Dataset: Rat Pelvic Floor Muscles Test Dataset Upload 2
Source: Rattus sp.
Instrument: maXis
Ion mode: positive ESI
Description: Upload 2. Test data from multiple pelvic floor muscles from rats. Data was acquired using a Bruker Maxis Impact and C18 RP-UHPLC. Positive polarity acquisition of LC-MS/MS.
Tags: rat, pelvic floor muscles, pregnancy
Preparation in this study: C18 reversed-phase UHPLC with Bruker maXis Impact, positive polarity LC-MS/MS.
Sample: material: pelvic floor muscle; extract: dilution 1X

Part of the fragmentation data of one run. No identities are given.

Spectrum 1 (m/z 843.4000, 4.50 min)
strong (>30%): 84.0824 86.0980 102.0562 104.0538 120.0814 129.1028 173.0928 201.0882 201.1241 217.0830
medium (5-30%): 72.0828 84.0456 106.0507 131.0815 160.0795 171.0771 199.1815 229.1196 235.0950 243.0808 245.0789 257.1967 261.0929 288.1202 330.1677 348.1248 403.1474 459.1569

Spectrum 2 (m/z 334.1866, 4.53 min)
strong (>30%): 149.0602
medium (5-30%): 97.0672 105.0345 150.0643
weak (<5%): 109.0651 169.0851

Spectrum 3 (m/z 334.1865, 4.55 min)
strong (>30%): 105.0342 149.0597
medium (5-30%): 97.0655 99.0456 106.0387 123.0809 150.0645

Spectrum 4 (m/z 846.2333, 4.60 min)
strong (>30%): 84.0826 86.0981 102.0559 104.0545 120.0818 129.1029 173.0925 201.0888 201.1248 217.0826
medium (5-30%): 84.0461 106.0509 110.0724 131.0833 159.0773 160.0804 189.0884 229.1199 233.0969 235.0939 243.0806 245.0786 257.1985 261.0925 288.1203 330.1685 348.1240 403.1501

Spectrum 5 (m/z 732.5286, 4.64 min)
strong (>30%): 84.0464 84.0826 86.0982 110.0723 120.0818 129.1033 136.0764 159.0927
medium (5-30%): 70.0673 72.0831 101.0724 102.0561 129.0668 130.0667 157.0996 173.1296 183.1507 185.0939 197.1300 201.1249 213.0888 217.1356 228.1353 231.1234 240.1352 245.1309 276.1742 443.2647

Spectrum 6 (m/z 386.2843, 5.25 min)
strong (>30%): 85.0280 386.2845
medium (5-30%): 86.0317 95.0835 109.0989 144.0991 145.0477 165.1618 207.1719 255.1174
weak (<5%): 91.0550 97.0629 107.0840 119.0829 123.0776 129.0762 137.0935 145.1023 189.1613 195.0846 309.2030

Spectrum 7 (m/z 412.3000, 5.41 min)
strong (>30%): 85.0285 412.2994
medium (5-30%): 95.0837 121.0997 123.0781 135.1152 144.0994 145.0473 149.1295 191.1783 195.0832 209.0719
weak (<5%): 86.0336 93.0670 97.0632 109.0987 123.1174 135.0791 137.0581 145.1003 147.1136 177.0857 179.0658 179.1037 215.1774 223.0876 251.1984 410.2090

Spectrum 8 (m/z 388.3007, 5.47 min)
strong (>30%): 85.0285 388.3022
medium (5-30%): 86.0319 144.0997 145.0468 311.2193
weak (<5%): 329.2254

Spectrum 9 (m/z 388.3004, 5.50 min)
strong (>30%): 85.0280 388.3008
medium (5-30%): 111.0788 139.0734 144.1008 145.0466 145.1036 149.0222 150.0589 195.0848 311.2203
weak (<5%): 121.1041 123.0404 139.1106 162.1114 191.1779

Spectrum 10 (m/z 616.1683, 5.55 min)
strong (>30%): 616.1699
medium (5-30%): 195.0855 557.1580 558.1558 614.1753
weak (<5%): 123.0391 137.0557 181.0831 209.0744 223.0902 237.1009 253.1398 475.9890 498.1382 540.0005 555.1641 556.1558 559.1597

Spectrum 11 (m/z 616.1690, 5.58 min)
strong (>30%): 557.1564 616.1683
medium (5-30%): 558.1589 614.1747
weak (<5%): 195.0858 555.1583 559.1597

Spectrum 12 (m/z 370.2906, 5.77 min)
strong (>30%): 85.0282 370.2893
medium (5-30%): 109.0982 121.1002 123.0791 135.1154 144.0999 145.0996 195.0863 196.0921 311.2194
weak (<5%): 86.0332 123.0394 255.1135

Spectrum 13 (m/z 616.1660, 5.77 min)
strong (>30%): 557.1566 572.1423 614.1579 616.1696
medium (5-30%): 195.0854 209.0778 539.9993 558.1591 559.1677 573.1460 586.1603
weak (<5%): 123.0783 137.0549 181.0785 196.0854 197.0752 237.1056 255.1153 367.1768 477.9828 527.1464 528.1503 554.1368 555.1377 558.0092 574.1452 587.1524 613.3077

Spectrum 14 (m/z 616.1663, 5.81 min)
strong (>30%): 572.1437 573.1459 614.1562 616.1679
medium (5-30%): 123.0402 123.0786 137.0578 181.0818 195.0854 255.1169 311.1440 475.9940 527.1432 528.1556 529.1600 539.9913 554.1384 557.1549 558.1658 586.1562
weak (<5%): 183.1009 193.0819 196.0865 233.1468 237.1028 253.1405 513.1331 555.1444

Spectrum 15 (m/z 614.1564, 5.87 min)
strong (>30%): 195.0844 557.1553 572.1404 573.1435 614.1541
medium (5-30%): 97.0652 123.0401 137.0549 181.0808 196.0844 197.0747 209.0784 211.0901 237.1059 239.1175 253.1357 271.1083 311.1451 323.1398 513.1356 528.1555 554.1354 555.1432 558.1653 570.1507 574.1524 586.1522 587.1690

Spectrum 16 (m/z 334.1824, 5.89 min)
strong (>30%): 149.0576
medium (5-30%): 97.0632 99.0381 105.0330 111.0785 123.0798 135.1169 137.0908 150.0609 165.0852 195.0852 205.0817

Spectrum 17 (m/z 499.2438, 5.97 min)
strong (>30%): 195.0854
medium (5-30%): 111.0435 121.0997 123.0388 137.0561 139.0735 151.0717 163.0683 165.0513 165.0931 175.0246 181.0806 196.0888 197.0735 207.0935 225.0690 253.1002 253.1373 255.1161 269.1357 279.1143 369.1824
weak (<5%): 113.0610 178.0597 295.1494 329.1533

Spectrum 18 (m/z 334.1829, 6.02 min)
strong (>30%): 149.0576
medium (5-30%): 95.0845 97.0636 101.0584 105.0309 105.0691 109.0639 123.0790 125.0928 137.0556 137.0935 150.0610 203.0961 209.0780

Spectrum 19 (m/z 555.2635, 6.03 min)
strong (>30%): 195.0851
medium (5-30%): 121.0629 123.0401 123.0783 137.0557 139.0708 169.0908 179.1064 181.0806 193.0826 196.0871 197.0744 235.1246 251.1225 253.0980 267.1150 279.1175 295.1087 295.1477 367.1631 553.2564
weak (<5%): 97.0634 209.0766 225.1032 237.1072 293.1335 323.1425 369.1898

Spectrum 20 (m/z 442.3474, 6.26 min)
strong (>30%): 85.0284 442.3481
medium (5-30%): 144.1000 145.0468 195.0849
weak (<5%): 81.0695 86.0319 95.0847 103.0378 123.0379 133.0982 221.2248 245.2250

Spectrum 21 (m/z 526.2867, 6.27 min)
strong (>30%): 195.0851 385.2725
medium (5-30%): 95.0865 121.0596 123.0414 123.0796 137.0555 138.0644 163.1096 165.0892 175.0318 181.0807 193.0806 196.0854 197.0786 205.0813 209.0735 221.1131 237.1095 265.1360 267.1166 277.1383 279.1472 295.1498 311.1447 339.1364 481.2323 524.3237

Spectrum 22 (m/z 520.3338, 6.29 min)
strong (>30%): 184.0706
medium (5-30%): 104.1059 124.9975 185.0740 520.3341

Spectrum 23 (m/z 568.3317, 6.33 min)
strong (>30%): 184.0712
medium (5-30%): 86.0968 104.1058 123.0413 124.9998 185.0731 195.0865 507.2412 568.3344
weak (<5%): 267.1199 508.2485

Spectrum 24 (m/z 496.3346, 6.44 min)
strong (>30%): 184.0705
medium (5-30%): 123.0407 124.9970 181.0818 185.0754 195.0853
weak (<5%): 138.0648 165.0484 193.0809

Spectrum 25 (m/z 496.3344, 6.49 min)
strong (>30%): 184.0708
medium (5-30%): 104.1062 124.9980 185.0737 496.3335
weak (<5%): 313.2691 478.3242

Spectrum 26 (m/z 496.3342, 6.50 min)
strong (>30%): 184.0708
medium (5-30%): 86.0964 104.1061 124.9983 185.0743 496.3345
weak (<5%): 313.2707

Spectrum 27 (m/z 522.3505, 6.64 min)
strong (>30%): 184.0713
medium (5-30%): 104.1072 124.9977 185.0756 195.0834 339.2840 522.3513
weak (<5%): 237.1059

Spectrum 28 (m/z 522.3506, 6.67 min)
strong (>30%): 184.0710
medium (5-30%): 86.0962 104.1056 124.9985 195.0840 522.3495
weak (<5%): 185.0736 339.2894

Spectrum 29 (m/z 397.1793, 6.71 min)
strong (>30%): 85.0285
medium (5-30%): 144.1005 239.2334 341.2643

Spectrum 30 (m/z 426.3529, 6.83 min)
strong (>30%): 85.0284 426.3525
medium (5-30%): 95.0847 144.1000 195.0851 367.2780
weak (<5%): 109.1002 135.1142 265.2504

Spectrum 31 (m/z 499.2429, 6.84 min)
strong (>30%): 195.0847
medium (5-30%): 97.0634 104.1060 123.0405 123.0812 137.0567 181.0831 184.0712 196.0888 223.0944 309.1682 369.1852
weak (<5%): 121.0968 179.0655 179.0991 193.0380 193.0857 251.1230 279.1190

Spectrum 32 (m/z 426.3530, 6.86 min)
strong (>30%): 85.0286 426.3532
medium (5-30%): 86.0316 144.1000 265.2502 367.2815

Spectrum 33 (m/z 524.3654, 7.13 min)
strong (>30%): 184.0708
medium (5-30%): 104.1057 185.0735 524.3646
weak (<5%): 86.0964 124.9980 195.0838 341.2988

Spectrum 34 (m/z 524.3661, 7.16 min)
strong (>30%): 184.0709
medium (5-30%): 104.1060 124.9977 185.0734 195.0859 524.3651
weak (<5%): 86.0956 506.3548

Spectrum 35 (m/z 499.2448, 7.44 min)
strong (>30%): 195.0860
medium (5-30%): 99.0413 121.0609 123.0404 125.0946 137.0553 138.0636 151.0721 165.0527 167.0667 179.0651 179.1058 181.0825 183.0682 184.0707 193.0811 197.0762 209.0748 223.0913 235.0899 235.1259 237.1040 237.1424 251.1238 293.1337 309.1246 309.1627 499.2473

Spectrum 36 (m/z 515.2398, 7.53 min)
strong (>30%): 123.0403 195.0868
medium (5-30%): 122.0315 123.0793 137.0563 138.0645 139.0697 177.0864 179.0629 179.1066 181.0825 193.0817 196.0894 197.0785 209.0760 211.0915 221.1161 223.0906 225.0735 237.1049 251.1234 255.1158 256.2572 269.1291 311.1448 325.1639 329.1580 341.1534

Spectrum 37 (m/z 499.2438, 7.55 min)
strong (>30%): 195.0865
medium (5-30%): 95.0843 97.0654 99.0421 123.0400 123.0792 135.0806 137.0564 138.0646 151.0721 165.0491 165.0891 179.0662 181.0811 194.9898 196.0903 197.0777 209.0825 223.0921 237.1084 255.1160 267.1131 281.1224 295.1507 309.1650 369.1841 497.2684 499.2495

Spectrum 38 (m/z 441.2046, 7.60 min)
strong (>30%): 137.0573 195.0848
medium (5-30%): 95.0484 95.0838 109.0996 121.0618 123.0406 135.0768 137.0929 137.1294 139.0723 153.0890 169.0452 177.0892 181.0464 181.0797 193.0807 196.0886 197.0744 209.0717 223.0912 237.1040 251.1208 255.1187 267.1162 295.1531 325.1548 439.2251

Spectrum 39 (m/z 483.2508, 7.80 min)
strong (>30%): 123.0413 195.0864
medium (5-30%): 121.0609 137.0588 138.0645 139.0733 165.0867 177.0889 179.1024 181.0814 193.1171 196.0902 197.0758 209.0757 221.1094 223.0913 237.1111 239.1230 251.1219 277.1374 293.1323 295.1141 295.1508 323.1383 351.1726 481.1886 481.2358 483.2518

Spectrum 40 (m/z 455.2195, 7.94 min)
strong (>30%): 123.0410 195.0850 209.0751
medium (5-30%): 99.0427 121.0608 123.0778 137.0564 138.0638 149.0975 164.0828 165.0483 179.0675 179.1029 183.0611 196.0847 197.0777 221.1092 223.0898 237.1058 251.1233 253.1033 255.1151 267.1156 269.1310 281.1360 325.1591 327.1393 453.2099

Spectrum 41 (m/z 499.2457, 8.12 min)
strong (>30%): 195.0859
medium (5-30%): 109.0998 113.0573 123.0408 137.0562 138.0624 163.0784 165.0462 177.0901 179.0676 179.1013 181.0811 183.0595 193.0815 197.0767 209.0760 223.0926 235.1280 237.1055 239.1234 251.1251 251.1593 253.1019 255.1175 295.1496 309.1616 311.1440 369.1837

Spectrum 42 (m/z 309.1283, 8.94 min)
strong (>30%): 60.0461 83.0898 85.1009 102.0896 116.1077 121.0615 123.0406 123.0798 125.0235 130.1210 135.1142 179.0666 181.0802 193.0824 207.0971 219.1342 221.1133 237.1048 251.0889 251.1202 307.1481 309.1288

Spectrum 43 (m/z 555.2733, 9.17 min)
strong (>30%): 123.0413 181.0811 195.0868
medium (5-30%): 113.0591 137.0568 177.0886 179.0658 179.1023 193.0813 196.0877 197.0771 209.0763 221.1118 223.0928 225.0714 235.1311 237.1073 239.1247 249.1071 251.1224 253.1043 255.1172 265.1030 295.1493 309.1284 309.1671 311.1419 313.1580

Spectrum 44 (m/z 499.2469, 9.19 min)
strong (>30%): 123.0403 195.0873
medium (5-30%): 121.0597 123.0798 137.0562 138.0638 139.0719 179.0643 179.1005 181.0824 197.0784 209.0798 221.1106 223.0937 235.1308 237.1091 239.0891 251.1260 253.1033 255.1181 293.1345 295.1509 309.1660 311.1442 369.1843 496.2991 497.2711 499.2479

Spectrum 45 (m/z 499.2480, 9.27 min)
strong (>30%): 123.0406 181.0817 195.0871
medium (5-30%): 95.0863 121.0609 123.0806 137.0568 165.0534 165.0865 177.0878 179.0659 179.1043 183.0601 193.0826 196.0930 197.0769 209.0769 223.0938 235.1296 237.1072 251.1195 253.1030 255.1186 267.1177 295.1434 309.1648 497.2713 499.2529

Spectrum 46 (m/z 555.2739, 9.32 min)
strong (>30%): 123.0400 195.0866
medium (5-30%): 121.0622 137.0557 177.0878 181.0819 193.0824 196.0877 197.0778 207.0984 209.0759 221.1135 223.0929 237.1072 251.1240 253.1014 253.1360 255.1218 263.1257 267.1214 283.1123 295.1153 295.1518 309.1650 311.1432 313.1588 553.2899 555.2725

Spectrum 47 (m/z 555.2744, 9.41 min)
strong (>30%): 195.0871
medium (5-30%): 121.0612 123.0411 137.0568 138.0632 177.0875 179.0659 179.1006 181.0825 183.0622 193.0837 196.0882 197.0762 209.0769 221.1113 223.0935 235.1282 237.1070 239.0869 251.0873 251.1229 255.1184 293.1317 295.1136 295.1495 309.1366 311.1432 553.2932

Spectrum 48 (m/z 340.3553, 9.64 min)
strong (>30%): 338.3402
medium (5-30%): 83.0873 121.0624 123.0422 181.0816 183.0610 193.0802 209.0770 284.2915 340.3551
weak (<5%): 60.0470 109.1002 135.1167 191.0668

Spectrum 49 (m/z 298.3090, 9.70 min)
strong (>30%): 298.3082
medium (5-30%): 85.1005 95.0473 95.0852 102.0914 107.0862 109.1034 111.0431 113.0574 116.1050 123.0404 123.0821 125.0951 137.0948 139.0730 141.0508 149.0946 165.0503 183.0610 239.1265
weak (<5%): 81.0693 111.0797

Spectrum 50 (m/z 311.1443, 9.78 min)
strong (>30%): 121.0624 123.0405 181.0835 183.0600 309.1306
medium (5-30%): 60.0473 81.0705 83.0844 85.1020 95.0461 105.0682 133.1019 135.1151 137.0603 137.0939 138.0629 153.0487 169.0479 179.0672 179.1002 182.0867 195.0991 197.0792 207.0965 235.1297 237.1051 309.1659 311.1436

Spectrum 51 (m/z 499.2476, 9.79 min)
strong (>30%): 123.0407 181.0808 195.0878 255.1180
medium (5-30%): 121.0615 123.0794 137.0571 138.0635 139.0726 177.0894 179.0662 179.1007 193.0816 196.0907 197.0758 209.0767 221.1135 223.0924 235.1274 237.1085 239.0873 251.1222 253.1052 277.1390 295.1505 309.1686 367.1724 369.1905
